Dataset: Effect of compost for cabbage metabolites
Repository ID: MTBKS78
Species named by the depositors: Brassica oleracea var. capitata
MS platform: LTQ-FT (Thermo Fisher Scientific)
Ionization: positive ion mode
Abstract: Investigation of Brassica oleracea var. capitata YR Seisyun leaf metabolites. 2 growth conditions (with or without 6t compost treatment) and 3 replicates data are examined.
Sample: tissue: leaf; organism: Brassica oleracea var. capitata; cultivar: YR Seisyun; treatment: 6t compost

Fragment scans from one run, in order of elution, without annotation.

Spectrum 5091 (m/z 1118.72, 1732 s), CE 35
383.30; 0.19
501.39; 0.19
604.33; 0.24
750.60; 0.77
956.58; 1.00
962.14; 0.34
1023.07; 0.63
1052.77; 0.22
1082.46; 0.31

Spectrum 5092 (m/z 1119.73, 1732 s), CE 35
485.27; 0.25
599.80; 0.35
665.65; 0.08
823.22; 1.00
861.83; 0.76
962.97; 0.19
1075.71; 0.10
1101.65; 0.38

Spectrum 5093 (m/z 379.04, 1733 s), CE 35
310.00; 0.34
311.01; 1.00

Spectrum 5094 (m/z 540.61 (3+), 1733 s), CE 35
174.37; 0.17
182.33; 0.10
183.30; 0.15
208.96; 0.56
222.99; 0.12
313.27; 0.38
317.45; 0.11
327.22; 1.00
366.31; 0.14
378.10; 0.31
379.33; 0.15
390.39; 0.24
408.35; 0.11
411.07; 0.21
424.33; 0.24
436.27; 0.11
455.53; 0.66
469.43; 0.19
496.29; 0.07
497.32; 0.34
499.75; 0.16
504.33; 0.63
505.33; 0.18
512.42; 0.12
519.44; 0.54
523.37; 0.50
532.27; 0.42
556.13; 0.58
679.29; 0.13
722.43; 0.81
736.56; 0.59

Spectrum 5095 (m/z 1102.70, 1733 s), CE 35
339.24; 0.07
357.19; 0.03
372.24; 0.02
391.26; 0.05
485.33; 0.19
486.25; 0.14
487.19; 0.04
504.35; 0.04
505.41; 0.02
514.42; 0.03
536.22; 0.03
598.35; 0.04
607.23; 0.10
608.47; 0.03
632.24; 0.02
647.29; 0.30
648.35; 0.16
665.25; 1.00
666.29; 0.33
745.28; 0.03
746.33; 0.03
834.46; 0.03
859.45; 0.03
874.53; 0.02
891.45; 0.08
892.52; 0.07
893.44; 0.03
971.42; 0.05
988.49; 0.03
989.45; 0.03
1043.43; 0.13
1044.54; 0.09
1073.46; 0.03
1074.60; 0.03
1083.54; 0.19
1084.56; 0.22

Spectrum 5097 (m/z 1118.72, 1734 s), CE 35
504.46; 1.00
558.35; 0.54
830.72; 0.35
868.16; 0.19
949.14; 0.11
1066.22; 0.32
1091.44; 0.68
1100.30; 0.12

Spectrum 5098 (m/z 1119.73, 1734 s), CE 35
602.76; 0.34
605.21; 0.10
692.49; 1.00
732.82; 0.17
753.48; 0.39
777.18; 0.66
907.52; 0.15
933.26; 0.48
939.43; 0.31
1017.95; 0.47

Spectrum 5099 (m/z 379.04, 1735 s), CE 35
309.99; 0.32
311.01; 1.00

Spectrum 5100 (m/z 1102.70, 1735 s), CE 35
339.17; 0.07
340.16; 0.03
357.23; 0.02
372.18; 0.04
485.32; 0.25
486.37; 0.17
487.34; 0.04
504.29; 0.04
505.43; 0.03
514.33; 0.03
598.32; 0.03
599.42; 0.03
607.27; 0.10
608.39; 0.07
632.36; 0.03
647.29; 0.33
648.35; 0.19
665.25; 1.00
666.29; 0.61
745.40; 0.05
746.38; 0.04
873.79; 0.03
875.00; 0.03
876.21; 0.03
891.42; 0.08
892.38; 0.11
893.45; 0.05
970.54; 0.05
971.51; 0.05
988.49; 0.04
989.49; 0.05
1043.53; 0.12
1044.51; 0.16
1073.89; 0.03
1083.62; 0.18
1084.70; 0.38

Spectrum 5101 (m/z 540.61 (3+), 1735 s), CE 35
185.24; 0.17
240.11; 0.04
258.91; 0.14
294.15; 0.43
309.32; 0.06
326.77; 0.14
327.52; 0.18
365.00; 0.19
385.71; 0.50
443.16; 0.20
464.61; 0.27
484.16; 0.23
497.35; 0.35
509.64; 0.31
511.20; 0.08
522.57; 1.00
523.23; 0.14
526.23; 0.07
727.96; 0.19
736.31; 0.39
738.81; 0.06
756.36; 0.12
811.40; 0.20

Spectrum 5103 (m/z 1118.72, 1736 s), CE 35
747.50; 0.26
828.46; 0.22
885.47; 0.38
933.09; 0.82
955.54; 1.00
962.34; 0.42

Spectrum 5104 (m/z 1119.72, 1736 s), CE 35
455.12; 0.28
502.41; 0.22
691.42; 0.68
725.84; 0.21
777.49; 0.21
784.14; 0.28
796.22; 0.06
840.19; 1.00
884.28; 0.76
905.27; 0.40
935.48; 0.26
962.94; 0.16
1017.29; 0.32
1029.16; 0.44
1077.05; 0.26

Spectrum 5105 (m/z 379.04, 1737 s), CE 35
310.00; 0.32
310.97; 1.00

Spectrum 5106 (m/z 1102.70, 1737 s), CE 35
339.16; 0.05
356.71; 0.02
357.45; 0.02
372.20; 0.04
391.37; 0.04
485.28; 0.22
486.27; 0.19
487.31; 0.04
504.19; 0.05
505.25; 0.03
536.21; 0.02
598.32; 0.03
607.25; 0.10
608.34; 0.04
632.21; 0.04
647.31; 0.31
648.32; 0.23
665.29; 1.00
666.25; 0.54
731.27; 0.02
745.33; 0.04
834.33; 0.03
859.30; 0.02
876.44; 0.02
891.44; 0.06
892.52; 0.10
893.51; 0.04
970.67; 0.03
971.60; 0.06
988.47; 0.04
989.50; 0.05
1043.35; 0.11
1044.42; 0.21
1074.61; 0.05
1083.60; 0.18
1084.57; 0.31

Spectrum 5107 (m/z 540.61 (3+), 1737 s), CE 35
162.04; 0.05
275.38; 0.03
327.16; 0.04
361.48; 0.04
491.45; 0.13
498.45; 0.05
523.06; 0.04
555.48; 0.06
657.17; 0.03
680.65; 0.04
736.76; 1.00

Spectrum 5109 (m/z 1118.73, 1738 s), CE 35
956.63; 0.66
1018.24; 0.69
1081.77; 0.20
1094.88; 1.00
1112.74; 0.24

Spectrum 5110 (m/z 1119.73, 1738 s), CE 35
527.03; 0.09
607.68; 1.00
711.19; 0.24
794.49; 0.09
910.69; 0.09
953.79; 0.09
1008.43; 0.41
1097.62; 0.38
1101.65; 0.09

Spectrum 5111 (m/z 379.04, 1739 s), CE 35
309.92; 0.30
310.93; 1.00

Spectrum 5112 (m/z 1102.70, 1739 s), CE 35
339.14; 0.06
357.23; 0.03
372.19; 0.03
391.28; 0.04
485.29; 0.29
486.36; 0.24
487.34; 0.05
504.16; 0.06
536.45; 0.03
598.53; 0.03
599.41; 0.05
607.24; 0.10
608.26; 0.09
619.42; 0.03
633.41; 0.03
637.45; 0.04
647.28; 0.34
648.26; 0.29
665.23; 1.00
666.25; 0.84
745.42; 0.04
746.36; 0.06
778.38; 0.03
860.41; 0.03
874.52; 0.04
875.42; 0.04
891.39; 0.06
892.42; 0.18
893.48; 0.03
971.47; 0.08
988.57; 0.05
989.40; 0.04
1043.47; 0.13
1044.46; 0.30
1083.59; 0.14
1084.59; 0.39

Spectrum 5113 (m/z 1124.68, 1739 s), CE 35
994.60; 0.06
995.61; 0.08
1037.71; 0.02
1038.68; 0.04
1062.79; 0.02
1065.66; 0.76
1066.65; 1.00
1095.61; 0.03
1096.66; 0.04
1105.70; 0.15
1106.67; 0.25

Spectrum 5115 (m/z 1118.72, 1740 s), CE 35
667.46; 0.54
747.34; 1.00
953.37; 0.32
1038.70; 0.98
1074.72; 0.82

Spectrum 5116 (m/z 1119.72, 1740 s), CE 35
561.52; 0.21
963.48; 0.11
999.57; 0.10
1091.40; 0.21
1092.54; 0.09
1102.61; 1.00
1104.84; 0.46

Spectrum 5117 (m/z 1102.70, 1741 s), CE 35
338.60; 0.03
339.25; 0.09
357.07; 0.03
391.30; 0.03
485.29; 0.25
486.28; 0.21
487.35; 0.04
504.35; 0.05
505.43; 0.02
514.27; 0.02
599.48; 0.04
607.29; 0.12
608.37; 0.09
632.50; 0.03
637.39; 0.02
647.31; 0.34
648.40; 0.21
665.27; 1.00
666.33; 0.69
745.27; 0.03
746.33; 0.04
779.62; 0.02
834.49; 0.04
875.41; 0.05
891.58; 0.05
892.46; 0.08
893.49; 0.04
970.71; 0.05
971.56; 0.10
988.48; 0.04
989.45; 0.03
1043.56; 0.15
1044.50; 0.20
1074.63; 0.02
1083.72; 0.22
1084.75; 0.27

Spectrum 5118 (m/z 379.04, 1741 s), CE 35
310.00; 0.29
311.00; 1.00

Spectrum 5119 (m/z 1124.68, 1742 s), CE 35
863.57; 0.02
994.63; 0.08
995.64; 0.06
1037.63; 0.03
1038.67; 0.03
1062.74; 0.02
1065.66; 0.93
1066.65; 1.00
1095.62; 0.03
1096.64; 0.05
1105.66; 0.22
1106.64; 0.27

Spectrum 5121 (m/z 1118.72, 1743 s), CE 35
471.32; 0.24
813.70; 0.48
908.75; 0.38
1100.39; 1.00

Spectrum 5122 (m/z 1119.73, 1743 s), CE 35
639.64; 0.36
910.37; 0.26
962.52; 1.00

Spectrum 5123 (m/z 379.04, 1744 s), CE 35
310.14; 0.41
311.02; 1.00

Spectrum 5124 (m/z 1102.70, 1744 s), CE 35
339.18; 0.07
340.06; 0.02
357.24; 0.02
372.21; 0.04
391.33; 0.03
485.31; 0.25
486.29; 0.18
487.25; 0.03
504.26; 0.05
514.28; 0.03
536.21; 0.03
598.30; 0.03
607.31; 0.14
608.42; 0.09
619.32; 0.03
647.23; 0.33
648.23; 0.19
665.26; 1.00
666.28; 0.54
745.37; 0.03
746.24; 0.02
834.52; 0.03
875.76; 0.02
891.36; 0.07
892.35; 0.12
893.38; 0.04
970.52; 0.04
971.41; 0.03
988.28; 0.03
989.42; 0.05
1043.43; 0.10
1044.50; 0.14
1073.44; 0.02
1074.61; 0.03
1083.61; 0.20
1084.57; 0.31

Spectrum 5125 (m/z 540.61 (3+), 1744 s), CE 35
169.25; 0.04
283.47; 0.04
310.19; 0.13
327.63; 0.03
429.51; 0.03
442.34; 0.04
474.61; 0.12
478.47; 0.05
483.05; 0.10
489.06; 0.05
497.79; 0.18
507.59; 0.03
512.10; 0.10
514.39; 0.04
520.16; 0.03
522.64; 0.12
525.77; 0.08
529.13; 0.12
626.43; 0.04
627.54; 0.03
736.51; 1.00
851.39; 0.03
985.69; 0.05
1065.42; 0.04

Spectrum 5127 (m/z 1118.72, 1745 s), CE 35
487.36; 0.22
500.25; 0.56
668.16; 0.18
707.84; 0.30
748.29; 0.30
989.55; 0.52
1004.24; 1.00
1006.15; 0.82
1091.50; 0.23

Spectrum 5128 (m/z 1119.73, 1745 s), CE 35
433.54; 0.12
545.44; 0.14
602.56; 0.11
649.18; 0.36
707.62; 0.25
733.74; 0.23
794.18; 0.46
809.16; 1.00
956.07; 0.09
987.00; 0.52
990.36; 0.39
1015.79; 0.23
1079.26; 0.73
1087.16; 0.50
1091.92; 0.60
1101.01; 0.21

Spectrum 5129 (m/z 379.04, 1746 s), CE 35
310.00; 0.30
311.03; 1.00

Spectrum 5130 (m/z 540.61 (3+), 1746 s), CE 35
237.20; 0.38
335.92; 0.35
360.16; 0.38
445.90; 0.19
472.03; 0.07
478.21; 0.10
480.87; 0.45
483.44; 0.11
485.14; 0.32
486.20; 0.31
495.35; 0.20
496.90; 0.13
509.05; 0.40
516.77; 1.00
522.27; 0.92
525.65; 0.31
680.47; 0.07

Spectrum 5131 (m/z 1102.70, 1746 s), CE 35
339.06; 0.05
372.18; 0.02
391.28; 0.02
485.29; 0.18
486.33; 0.12
504.22; 0.05
536.29; 0.02
598.33; 0.03
599.15; 0.02
607.32; 0.08
608.29; 0.03
647.27; 0.27
648.33; 0.11
665.27; 1.00
666.26; 0.29
745.35; 0.03
834.54; 0.03
891.58; 0.07
892.38; 0.08
893.33; 0.03
970.45; 0.04
971.48; 0.04
988.52; 0.02
1043.37; 0.14
1044.49; 0.06
1073.50; 0.02
1083.56; 0.20
1084.62; 0.23

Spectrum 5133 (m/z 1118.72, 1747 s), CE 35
371.33; 0.45
386.99; 0.22
666.13; 0.35
908.60; 0.22
920.44; 0.18
937.99; 0.24
962.98; 1.00
1100.65; 0.50

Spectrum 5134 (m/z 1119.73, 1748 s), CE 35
684.14; 1.00
703.57; 0.34
740.51; 0.25
751.47; 0.14
777.33; 0.17
819.96; 0.61
878.31; 0.30
915.24; 0.58
1061.31; 0.55
1082.38; 0.30
1083.96; 0.22
1087.14; 0.26

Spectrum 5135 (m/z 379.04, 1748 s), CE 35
310.01; 0.33
310.98; 1.00

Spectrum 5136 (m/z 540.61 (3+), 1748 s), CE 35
327.36; 0.02
341.09; 0.03
406.69; 0.05
407.45; 0.03
491.26; 0.21
492.71; 0.02
498.01; 0.10
499.80; 0.02
509.90; 0.09
511.38; 0.04
523.10; 0.04
525.83; 0.13
583.00; 0.06
601.64; 0.02
611.36; 0.04
626.32; 0.06
680.33; 0.03
718.15; 0.03
728.01; 0.05
736.30; 0.65
736.92; 1.00
802.61; 0.03
808.32; 0.06
813.39; 0.03
966.81; 0.02
1038.11; 0.02
1066.83; 0.02
1222.78; 0.02

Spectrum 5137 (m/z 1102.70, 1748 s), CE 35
339.11; 0.05
357.17; 0.02
372.25; 0.03
485.27; 0.21
486.23; 0.15
487.30; 0.02
504.40; 0.04
514.35; 0.03
536.25; 0.04
598.19; 0.02
607.27; 0.10
608.36; 0.02
632.37; 0.04
647.26; 0.31
648.27; 0.15
665.30; 1.00
666.41; 0.35
745.44; 0.04
874.81; 0.04
891.26; 0.06
892.35; 0.15
970.32; 0.05
971.37; 0.06
988.55; 0.03
989.65; 0.03
1043.43; 0.17
1044.48; 0.12
1073.43; 0.02
1074.51; 0.03
1083.52; 0.23
1084.67; 0.21
